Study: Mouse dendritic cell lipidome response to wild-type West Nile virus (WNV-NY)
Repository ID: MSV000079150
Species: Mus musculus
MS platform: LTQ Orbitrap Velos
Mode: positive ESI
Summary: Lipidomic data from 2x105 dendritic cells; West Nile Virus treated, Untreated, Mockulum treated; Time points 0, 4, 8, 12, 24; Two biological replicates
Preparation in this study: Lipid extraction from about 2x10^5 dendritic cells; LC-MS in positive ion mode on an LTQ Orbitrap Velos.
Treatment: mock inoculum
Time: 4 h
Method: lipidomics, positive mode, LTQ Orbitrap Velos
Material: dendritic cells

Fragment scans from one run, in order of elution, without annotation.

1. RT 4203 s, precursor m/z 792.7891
95.0867;5
184.0751;100
185.0789;14
186.0789;7
264.2708;23
651.5529;4
774.5469;5

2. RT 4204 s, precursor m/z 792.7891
183.9885;23
264.2377;19
418.4864;11
436.4005;18
452.4681;10
493.5253;12
507.5155;7
519.4681;8
521.5176;28
535.4896;10
549.6302;7
612.5298;32
651.6458;44
720.8707;9
757.7881;22
762.6617;61
774.6667;48
775.7201;100

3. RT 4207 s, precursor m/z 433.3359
99.0988;16
127.0622;63
141.0983;68
149.0132;24
171.1678;8
223.2179;5
275.1027;100
279.1750;9
289.0829;87
293.1731;36
307.2939;28
321.0045;52
322.9444;25
361.3947;8
377.1232;61
378.2370;8
398.3427;5
416.3763;32

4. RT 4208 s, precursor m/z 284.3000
158.1778;4
200.2481;3
247.2094;4
249.2701;53
266.2791;38
267.2780;100

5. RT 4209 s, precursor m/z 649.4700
347.2267;6
348.2742;6
385.3318;8
386.3481;10
441.4473;53
442.3777;100
443.3446;14
591.5410;5
592.5149;42
593.4951;9

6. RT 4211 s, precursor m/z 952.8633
269.2393;52
423.4999;52
479.5683;89
511.5647;72
539.5546;58
567.5519;66
679.7645;74
693.6577;49
707.7422;52
735.8763;62
750.0021;72
763.8044;70
777.8296;71
791.8600;72
833.7852;52
917.9294;50
935.0037;97
935.8745;100

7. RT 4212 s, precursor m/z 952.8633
437.4719;53
451.5018;56
465.4497;44
479.5109;76
511.4409;77
539.5280;67
567.4487;74
679.7037;57
693.7351;39
721.6040;39
735.8953;36
749.7677;70
763.7361;44
777.8230;44
791.8379;63
875.8561;43
934.9869;100
935.9016;51

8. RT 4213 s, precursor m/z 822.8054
339.3181;21
381.3474;36
395.3817;34
409.4085;64
423.4043;79
437.4986;100
451.4248;79
465.5605;61
479.5293;43
493.4752;48
507.5393;44
521.5710;53
535.6322;28
549.6302;52
551.6773;20
563.6880;19
804.9412;34
805.8120;88

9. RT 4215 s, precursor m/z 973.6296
451.5111;5
456.7823;5
505.5249;4
646.8376;4
689.8968;4
767.5483;4
770.7280;4
800.8662;5
804.3518;4
805.5012;8
861.4834;26
913.4160;4
914.0731;7
916.6595;7
917.6685;100
945.7603;5
955.4343;11
956.2289;5

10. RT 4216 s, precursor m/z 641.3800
195.0433;28
283.2808;22
311.3441;7
389.3257;11
451.4894;6
479.5009;5
495.0069;5
507.5932;6
508.5697;31
536.7080;7
564.8355;11
583.6923;6
585.5703;13
605.6194;10
613.7411;9
622.6322;41
623.6621;100
624.4862;31

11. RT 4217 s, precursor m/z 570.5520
213.2062;16
227.2067;20
241.2869;36
255.1610;26
269.3158;18
283.3147;17
297.3600;41
311.3180;15
325.2525;13
367.3826;46
395.4079;27
423.4930;15
444.5253;15
462.5494;67
534.5831;65
552.5261;45
553.5697;65
570.5452;100

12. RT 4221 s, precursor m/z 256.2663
137.0807;11
138.1843;5
158.1453;12
165.0642;5
172.1042;7
180.0553;24
182.2103;10
183.2343;5
186.1919;11
196.2408;28
197.0874;11
200.0435;11
211.2678;6
223.2644;7
227.1239;9
228.1678;9
238.2159;100
239.2209;54

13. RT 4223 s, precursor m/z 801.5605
183.9987;18
203.1352;5
219.1106;100
560.3287;4
728.4229;8
782.7115;8
783.9359;26
784.6460;16

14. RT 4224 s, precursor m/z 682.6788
219.1763;22
264.2711;23
266.2878;24
283.2664;14
294.1663;12
295.1686;13
297.2835;14
311.2972;60
369.1867;37
370.1894;73
371.1928;58
398.3673;31
434.1630;19
435.1612;17
440.4170;15
625.2928;20
626.2977;100
664.6671;27

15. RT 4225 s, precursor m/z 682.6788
241.2103;8
269.2935;18
283.3153;7
297.3540;8
311.3301;9
325.3334;9
370.2751;8
398.4253;13
423.4906;11
434.2787;7
451.4902;27
465.5556;9
479.5676;20
626.4197;18
637.5193;8
653.4369;19
664.7217;100
665.6165;24

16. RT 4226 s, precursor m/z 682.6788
241.1765;8
269.2999;8
297.3391;8
311.2588;12
370.3405;7
398.4076;9
434.2939;6
435.2335;8
451.4684;27
465.5677;10
479.4968;21
626.3733;16
627.3021;5
637.5096;7
646.7927;7
653.4459;13
664.7505;100
665.6787;31

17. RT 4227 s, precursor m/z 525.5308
453.4852;30
469.1329;21
470.2162;5
507.5347;100
508.5277;12
525.5327;32

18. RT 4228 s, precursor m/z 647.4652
347.1859;7
385.2567;11
441.3485;100
442.3115;13
591.4614;33
592.4514;5

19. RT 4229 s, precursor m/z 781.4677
340.0006;15
389.4103;40
407.4205;100
763.6185;6
764.5103;24

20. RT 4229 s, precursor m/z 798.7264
95.0867;3
109.1028;3
184.0751;100
185.0788;4
436.8658;3
747.5204;12
780.7711;4

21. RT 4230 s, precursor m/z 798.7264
184.1069;24
357.2905;21
451.5104;13
479.4277;27
497.5375;17
524.6943;22
525.5383;34
553.5647;21
657.6107;17
693.6913;14
721.7018;16
749.5800;12
763.1575;12
763.8081;29
765.5355;56
779.8506;20
780.8070;69
781.6980;100

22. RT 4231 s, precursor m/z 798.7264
184.0746;22
357.3287;23
479.5149;27
493.4385;19
497.5299;19
507.5517;12
524.6437;22
525.5988;21
553.6196;12
693.6315;16
699.8046;15
749.6061;21
762.6798;12
763.7645;40
765.5795;87
779.9034;23
780.7927;82
781.7078;100

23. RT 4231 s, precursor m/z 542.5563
215.1990;4
219.1869;5
317.2669;4
443.4007;4
465.4720;6
482.2912;5
484.4095;4
495.2496;11
496.1618;4
497.5398;7
499.3782;4
501.4551;4
506.4200;8
507.3499;30
514.4631;5
524.4278;54
525.4623;100
527.1779;4

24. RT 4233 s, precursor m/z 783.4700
184.0557;8
277.2379;5
335.3793;6
340.0408;18
341.1350;11
342.0564;17
407.4379;100
409.4446;88
509.4957;11
524.5760;4
533.5210;5
538.6748;13
564.2653;4
699.7715;6
723.5220;5
727.6649;8
765.3051;29
766.3083;52

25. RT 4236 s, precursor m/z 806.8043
95.0863;4
123.1187;3
152.0087;9
184.0753;100
195.0385;8
219.1780;6
241.1600;4
370.1776;30
371.0521;10
575.0994;4
588.3449;14
632.0312;3

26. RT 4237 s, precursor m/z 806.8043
184.1068;19
282.3230;9
370.2189;22
371.1732;10
479.5201;11
480.6521;9
507.5577;16
535.6537;33
547.5886;9
549.6825;11
550.6333;9
588.3992;48
589.4421;15
665.7291;7
771.2971;11
771.9568;29
788.8907;44
789.8512;100

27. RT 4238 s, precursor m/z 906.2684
149.0462;43
167.0569;16
221.0865;42
225.0453;39
239.0973;43
281.0541;20
285.0129;26
295.1097;7
299.0648;65
341.0212;33
344.9797;8
355.0734;100
359.0323;88
400.9878;12
415.0406;24
418.9988;12
429.0927;27
434.9510;6

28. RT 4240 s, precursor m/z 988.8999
507.8177;12
572.7225;19
603.4669;15
617.5044;13
689.9209;18
783.7428;17
851.6641;22
863.5543;20
893.7002;13
899.0829;22
907.7314;45
913.8594;12
923.6187;24
931.7465;18
944.9723;14
954.0631;47
971.0903;82
971.9762;100

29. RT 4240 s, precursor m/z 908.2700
267.0412;10
268.0060;6
281.0417;13
282.0944;7
282.9715;6
341.0292;22
342.0705;15
343.0905;19
355.1539;60
356.0873;22
357.0992;41
429.1063;98
430.1211;78
431.1147;100
505.1119;11
655.4464;6
656.3202;6
891.2643;13

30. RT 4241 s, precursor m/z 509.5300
416.4870;4
434.5301;18
435.4955;3
453.4275;21
454.4921;100
455.4648;16

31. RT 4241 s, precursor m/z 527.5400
95.0866;100
111.1182;61
222.0573;44
270.9767;54
298.9179;82
313.9249;59
331.0833;56
333.7298;44
471.1306;77

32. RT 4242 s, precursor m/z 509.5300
416.5002;4
418.5141;3
434.5271;18
435.5346;4
453.3739;27
454.5431;100
455.5162;22

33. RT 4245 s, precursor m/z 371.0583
194.9664;22
259.1409;4
294.9875;11
299.2370;10
311.0565;10
329.0284;100
353.1058;23
355.0540;11

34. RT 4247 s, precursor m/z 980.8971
567.6057;100
595.7271;85
623.6533;76
651.8179;57
693.7209;43
707.5928;53
721.9091;49
749.6699;56
763.8083;79
777.8174;48
791.8206;54
805.9473;60
819.8169;67
833.8721;55
847.8951;76
862.0400;54
962.9860;94
963.9861;79

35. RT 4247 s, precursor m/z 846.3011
149.0463;64
167.0571;32
184.0751;20
209.0131;3
221.0864;100
225.0450;100
227.0255;4
239.0972;89
281.0539;27
285.0122;4
295.1061;39
299.0645;67
313.1172;8
355.0729;19
359.0293;6
369.1257;12
611.2775;5

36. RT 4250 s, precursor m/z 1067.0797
479.5625;8
507.6570;6
508.6948;5
698.5521;5
750.9360;6
765.4409;6
807.7999;6
815.4039;11
821.8885;7
842.7103;11
877.9182;8
890.0812;8
899.8176;5
955.7659;6
1011.6294;100
1032.0380;32
1049.0011;72
1050.0720;12

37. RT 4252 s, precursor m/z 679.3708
201.1251;13
282.1711;12
297.3383;13
351.3719;11
388.2001;10
427.3014;12
437.4411;19
451.5378;18
465.4788;13
507.5943;12
558.4687;10
563.6617;11
599.5337;13
607.1889;10
623.5322;22
660.9459;36
661.7419;99
662.5611;100

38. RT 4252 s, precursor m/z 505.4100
95.0866;100
97.1021;92
109.1017;98
111.1173;68
123.1177;85
248.9330;50
360.3892;55
397.0250;55
420.6776;58
432.2439;84
444.3767;64

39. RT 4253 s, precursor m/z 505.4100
193.2264;6
281.2021;6
283.1985;5
311.3521;5
393.4090;5
417.2373;4
431.7998;5
433.5227;9
435.2608;6
459.4618;5
461.4391;6
469.5558;8
478.2782;4
487.5258;100
488.3564;67
489.1214;6
495.9431;5
497.1359;5

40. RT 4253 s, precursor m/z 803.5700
95.0871;5
95.1205;3
97.1020;6
109.1019;4
111.1183;4
121.0292;6
123.1180;4
184.0751;100
185.0790;16
513.1373;4
596.8310;3

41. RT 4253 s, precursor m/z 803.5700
184.0395;52
203.0528;9
219.1262;100
220.1464;99
221.1807;24
367.2759;9
423.4223;12
435.4930;12
505.4276;10
671.7621;10
706.5364;15
729.8169;12
730.5845;21
731.8298;27
743.7499;11
784.8771;64
785.8574;99
786.6190;55

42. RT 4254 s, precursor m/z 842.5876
184.0476;100
424.4727;17
428.3771;11
429.3934;17
451.4561;12
456.4564;18
479.4379;21
507.5797;10
578.7856;24
764.6953;22
765.7081;35
787.5913;10
795.6366;45
806.8740;13
807.7437;12
823.8783;83
824.8746;94
825.8367;54

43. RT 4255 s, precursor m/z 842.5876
184.0048;87
401.4223;17
423.4827;13
427.3784;11
429.3782;11
451.5547;18
452.5537;15
479.5785;15
578.7529;20
764.6774;15
765.5758;25
782.8733;11
794.5925;15
795.6218;45
807.4089;12
823.8826;75
824.8943;100
825.9572;38

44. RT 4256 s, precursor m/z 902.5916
535.9335;15
549.4303;11
550.7917;16
577.6453;22
579.6281;16
588.5333;14
601.0584;20
601.6741;16
602.6847;20
603.6954;100
700.8485;14
718.9463;20
830.9658;16
856.4740;13
868.0820;25
870.9983;22
884.7946;90
885.9645;66

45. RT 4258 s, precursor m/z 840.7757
115.0767;15
129.0922;8
143.1083;16
157.1251;12
171.1403;10
184.0752;100
185.1556;8
199.1715;11
213.1857;15
270.3004;6
397.4115;5
423.4254;16
451.4543;42
465.4767;8
523.2641;18
763.5141;39
775.5518;100
822.8479;5

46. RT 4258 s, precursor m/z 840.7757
423.4442;24
427.3311;40
441.4196;8
451.5063;46
455.3607;19
479.5823;10
595.5898;7
665.7327;16
679.6715;17
707.7557;14
721.6464;14
735.7430;24
763.6344;74
793.7085;100
805.8042;18
821.9760;9
823.1859;26
823.8492;34

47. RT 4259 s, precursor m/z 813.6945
184.0262;100
795.8121;31
796.7266;6

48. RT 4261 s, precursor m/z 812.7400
184.0088;61
343.2470;18
451.5177;19
479.5462;26
507.5724;52
523.3878;13
525.2634;18
539.5648;14
618.1780;16
679.5929;14
735.7017;31
753.7070;15
761.7480;18
777.0339;17
777.7239;39
793.8472;30
794.8243;87
795.6753;100

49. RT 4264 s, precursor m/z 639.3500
283.2670;7
311.2961;11
331.1327;5
387.1948;7
393.0915;4
433.1590;11
526.1886;8
527.1927;28
582.2521;20
583.2541;100

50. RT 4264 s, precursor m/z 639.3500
283.3354;3
311.3631;4
387.1570;6
433.2027;11
527.3025;4
582.2273;25
583.3187;100
584.3300;5
620.7489;9
621.7064;26
622.5060;23

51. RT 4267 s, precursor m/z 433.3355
99.0911;17
127.0913;65
141.1134;66
149.0008;26
245.0791;7
274.2861;8
275.1257;100
279.1542;10
289.0886;93
293.1522;31
307.1908;39
320.9025;47
323.0166;20
361.2639;5
377.1277;67
398.4767;8
415.4377;81
416.3921;41

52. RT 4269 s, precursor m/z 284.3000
124.1211;3
214.2658;3
248.2337;18
249.2116;49
256.2822;3
266.2405;37
267.2511;100

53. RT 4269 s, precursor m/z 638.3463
337.0265;4
393.0898;8
394.0939;6
525.1848;10
526.1887;26
581.2482;14
582.2515;100

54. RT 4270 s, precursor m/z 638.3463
581.3079;17
582.3011;100
620.7857;6
621.4817;12

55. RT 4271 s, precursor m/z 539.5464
281.2568;9
282.3141;13
283.2799;5
467.5112;24
520.7112;5
521.6078;100
522.5995;9

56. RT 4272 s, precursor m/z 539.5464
281.2698;8
282.2484;13
283.3526;5
467.4817;26
520.7354;5
521.5778;100
522.4393;14

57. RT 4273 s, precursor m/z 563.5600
195.1560;6
237.1016;19
281.2829;24
282.2079;100
293.1400;28
299.3498;6
307.3020;25
325.1324;12
489.5659;24
491.5035;47
495.4107;25
496.3675;7
507.4549;26
509.5710;77
513.5609;18
527.6633;13
545.5552;86
546.6643;11

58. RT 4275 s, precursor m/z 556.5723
332.6872;7
334.3126;7
362.2416;6
388.3802;9
448.3866;9
457.4100;6
479.4401;9
484.4846;8
493.4779;6
499.5183;20
500.4070;100
511.7032;7
521.4609;6
537.8925;13
538.6131;75
539.4645;73
540.3636;7
547.8129;11

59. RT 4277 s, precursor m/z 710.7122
241.1856;21
269.2845;34
283.3500;19
297.2860;45
311.3851;23
426.4773;16
437.4581;17
440.5412;20
451.4846;77
465.5505;29
472.3169;24
479.5550;72
493.7069;15
507.5793;43
665.5546;9
674.8864;8
692.8135;100
693.7855;71

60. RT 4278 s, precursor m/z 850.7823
381.3385;5
395.4148;6
409.4131;8
423.4830;11
437.4240;15
451.5061;16
465.4710;15
479.5411;11
493.5233;8
507.5634;7
521.5812;9
549.5787;15
551.6072;69
577.5841;100
578.2656;5
579.5807;8
605.6133;6
833.8661;19

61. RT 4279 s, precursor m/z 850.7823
381.3361;5
395.3707;8
409.4001;10
423.4205;14
437.4178;16
451.4500;17
465.4515;16
479.5206;12
493.4837;11
507.5262;6
521.5219;10
549.5369;17
551.5339;69
577.5819;100
579.5927;10
605.5720;5
833.0906;7
833.8572;20

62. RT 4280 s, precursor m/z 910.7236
423.4826;8
493.6819;10
507.8624;14
514.5609;9
525.4543;11
545.3433;10
608.8518;11
629.6063;15
651.5433;10
658.3217;20
715.1074;11
737.5442;8
805.8403;11
868.7963;9
872.7975;9
878.7147;12
892.9423;100
894.0304;19

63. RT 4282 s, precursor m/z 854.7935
413.3925;23
423.5153;32
441.3564;75
451.5204;100
469.3863;37
479.5633;36
665.7358;32
679.7915;24
693.6740;23
707.7556;31
721.7249;33
735.6965;23
749.7576;31
777.7424;38
791.9153;24
819.7789;23
836.8960;33
837.7865;62

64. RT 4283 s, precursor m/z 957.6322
206.0596;11
256.1118;10
270.1275;12
283.1491;10
326.1913;99
353.1909;13
364.2071;29
382.2182;17
394.2178;94
402.1268;10
412.2288;13
429.1634;7
458.1901;37
546.4124;29
646.4620;9
664.3589;100
751.4623;32
957.6403;64

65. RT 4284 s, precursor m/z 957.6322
326.1810;21
394.1954;12
412.2296;10
546.4503;10
646.5344;3
664.3975;60
665.4285;7
666.4279;5
750.6226;7
751.4878;100
927.5105;3

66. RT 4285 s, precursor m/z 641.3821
195.0636;67
242.1849;9
283.3374;15
389.2869;12
399.3425;16
418.4173;10
452.4834;8
507.6122;12
508.7249;9
515.4463;11
571.7637;10
583.3832;11
584.4873;9
585.5093;17
613.5388;12
622.5544;28
623.6762;100
624.6650;47

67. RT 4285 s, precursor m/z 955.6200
206.0598;14
256.1115;15
270.1278;21
283.1483;12
326.1912;100
333.2946;14
353.1909;23
364.2073;44
382.2187;22
394.2177;98
396.2342;25
402.1264;16
412.2283;15
458.1905;34
544.3953;28
664.3591;82
749.4488;54
955.6241;98

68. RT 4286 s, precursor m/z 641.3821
195.1209;50
242.2148;8
267.2620;11
389.2740;11
399.3855;23
400.2847;9
401.4443;8
417.6854;9
507.5837;12
508.5936;12
529.4619;10
543.4287;8
557.6167;9
585.4377;20
591.7641;14
622.7394;28
623.6228;100
624.6438;45

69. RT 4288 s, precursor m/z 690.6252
283.2260;4
284.3109;20
311.3290;5
405.3620;5
406.6892;5
424.4270;27
426.5030;7
453.4415;4
539.4713;3
600.7536;4
618.7445;7
644.7748;6
654.8366;9
658.6070;5
660.8345;8
662.7738;5
672.6531;100
673.6640;17

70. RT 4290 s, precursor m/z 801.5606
184.0056;17
203.0950;8
219.1714;100
560.2193;4
728.4406;9
782.6780;5
783.7917;23
784.5728;28

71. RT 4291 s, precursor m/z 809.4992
339.9856;18
417.4686;51
435.4793;100
790.8646;3
791.8365;8
792.6469;18

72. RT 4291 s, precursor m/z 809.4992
339.9577;17
417.4157;49
435.3966;100
792.2933;23

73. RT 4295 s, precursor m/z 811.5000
184.0296;45
340.0363;30
341.0243;11
342.0728;12
417.4741;57
418.4574;40
419.4824;50
435.4748;100
436.4672;69
537.7043;23
538.5842;14
551.5601;11
734.6108;8
751.7026;12
755.1750;7
792.8199;27
793.8777;60
794.6910;35

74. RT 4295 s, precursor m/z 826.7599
109.1021;5
123.1184;4
184.0753;100
185.0789;4
479.4849;4
696.2082;3
